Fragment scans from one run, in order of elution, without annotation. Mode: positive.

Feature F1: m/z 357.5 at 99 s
108.0 (16)
138.2 (27)
146.8 (16)
146.8 (21)
146.9 (24)
191.3 (27)
196.3 (16)
226.1 (19)
229.1 (15)
251.4 (53)
265.4 (23)
279.4 (29)
282.4 (132)
283.4 (113)
289.4 (24)
297.4 (113)
310.4 (140)
311.4 (103)
325.5 (22)
342.5 (48)
357.5 (25)
357.5 (1000)
357.6 (30)

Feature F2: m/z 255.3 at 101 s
58.1 (115)
84.2 (31)
93.2 (21)
128.1 (16)
130.2 (81)
133.0 (12)
133.2 (69)
144.2 (43)
146.2 (49)
147.2 (44)
158.2 (152)
159.2 (328)
160.2 (58)
173.1 (11)
176.3 (356)
195.3 (26)
208.2 (197)
237.3 (19)
237.3 (58)
238.3 (288)
255.3 (11)
255.3 (43)
255.3 (193)
255.4 (140)
255.4 (1000)

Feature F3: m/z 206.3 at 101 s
59.1 (445)
69.1 (42)
77.1 (90)
82.0 (38)
85.0 (613)
86.0 (106)
87.1 (843)
89.1 (367)
93.2 (65)
103.1 (128)
103.1 (1000)
103.2 (186)
105.2 (65)
107.2 (76)
109.2 (64)
121.1 (62)
121.2 (56)
124.1 (145)
126.1 (57)
127.1 (72)
149.2 (165)
163.3 (379)
164.3 (97)
168.1 (58)
173.5 (75)
191.3 (67)
195.3 (85)

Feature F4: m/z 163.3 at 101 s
59.1 (17)
67.1 (30)
68.1 (215)
71.1 (22)
85.1 (39)
87.1 (30)
94.2 (17)
95.1 (13)
105.1 (89)
122.2 (31)
131.1 (549)
132.2 (12)
135.2 (57)
148.2 (46)
163.2 (20)
163.2 (29)
163.2 (12)
163.3 (127)
163.3 (1000)

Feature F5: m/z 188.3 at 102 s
55.1 (137)
58.1 (32)
60.1 (263)
69.1 (78)
82.1 (326)
83.1 (1000)
84.1 (867)
85.1 (61)
86.1 (202)
98.2 (168)
101.2 (127)
110.2 (358)
111.2 (836)
126.2 (362)
128.2 (906)
152.2 (156)
170.2 (806)
188.3 (198)
188.3 (300)

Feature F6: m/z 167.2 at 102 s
55.1 (24)
57.0 (90)
57.1 (74)
79.1 (57)
80.1 (75)
85.0 (1000)
93.2 (47)
103.1 (269)
107.2 (145)
107.2 (106)
108.2 (75)
109.2 (49)
121.1 (128)
121.2 (43)
123.2 (41)
126.1 (57)
135.2 (419)
139.1 (23)
139.2 (58)
144.1 (65)
149.2 (39)
149.2 (66)
167.2 (27)
167.2 (213)
167.2 (163)
167.3 (68)
167.3 (61)

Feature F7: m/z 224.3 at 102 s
57.0 (88)
58.1 (31)
60.1 (21)
73.0 (64)
79.1 (51)
91.0 (47)
91.1 (36)
93.2 (174)
98.1 (105)
114.1 (1000)
121.2 (47)
132.1 (166)
138.1 (24)
142.1 (580)
156.1 (30)
157.1 (21)
160.1 (230)
165.2 (99)
173.5 (21)
206.3 (33)
224.3 (33)
224.4 (369)
224.4 (299)

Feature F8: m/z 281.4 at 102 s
69.1 (34)
72.2 (32)
81.2 (30)
85.0 (21)
95.2 (42)
106.9 (17)
136.2 (52)
140.0 (15)
146.9 (23)
150.2 (32)
171.1 (16)
194.1 (48)
212.1 (18)
217.2 (25)
245.4 (320)
249.3 (30)
249.4 (30)
263.4 (41)
263.4 (296)
264.4 (35)
281.4 (32)
281.4 (120)
281.4 (1000)
281.5 (91)

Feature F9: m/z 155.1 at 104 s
55.1 (30)
67.1 (71)
71.1 (24)
73.0 (1000)
73.1 (36)
81.1 (27)
81.2 (73)
85.1 (24)
91.0 (841)
95.1 (72)
95.2 (40)
97.2 (21)
99.1 (28)
109.1 (194)
109.2 (43)
109.2 (34)
114.1 (961)
114.2 (96)
125.1 (42)
127.2 (38)
132.1 (565)
155.1 (91)
155.2 (36)
155.2 (20)
155.2 (55)
155.3 (58)

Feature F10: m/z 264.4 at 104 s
59.0 (12)
69.1 (12)
85.0 (13)
97.1 (13)
154.2 (15)
155.1 (12)
166.1 (11)
173.1 (16)
173.5 (52)
183.1 (14)
185.3 (29)
196.3 (42)
200.3 (31)
203.3 (75)
204.3 (51)
214.3 (30)
215.9 (11)
218.3 (147)
220.4 (35)
228.3 (73)
246.4 (403)
246.4 (37)
264.3 (40)
264.4 (1000)
264.4 (662)
264.5 (173)

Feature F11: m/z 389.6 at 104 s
67.9 (62)
71.9 (59)
104.2 (938)
115.2 (558)
117.1 (61)
123.1 (62)
136.2 (187)
143.2 (1000)
146.8 (68)
146.9 (87)
146.9 (80)
149.2 (66)
162.1 (60)
175.3 (547)
179.2 (138)
196.3 (225)
197.3 (207)
197.8 (59)
215.3 (862)
246.4 (258)
269.2 (75)
286.4 (250)
350.2 (71)
389.5 (165)
389.5 (228)
389.6 (250)
389.6 (438)
389.6 (287)

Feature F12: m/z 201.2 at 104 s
57.0 (42)
73.0 (72)
79.1 (47)
81.2 (125)
91.0 (50)
95.2 (153)
105.2 (50)
114.1 (183)
116.1 (167)
119.2 (65)
123.2 (222)
132.1 (1000)
133.1 (72)
134.1 (88)
137.2 (65)
150.1 (524)
151.2 (166)
155.1 (40)
156.1 (159)
160.1 (236)
173.2 (82)
173.5 (94)
178.1 (92)
178.2 (249)
201.3 (44)
201.3 (41)
201.3 (40)
201.3 (71)

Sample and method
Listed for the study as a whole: Synechococcus, environmental samples
Instrument: Orbitrap ID-X
Sample: extract: PPL solid-phase extraction; method: Orbitrap ID-X, positive mode, MS2
Study: DOM Interlab-LCMS 2021 - lab13
Keywords: DOM, Interlab study
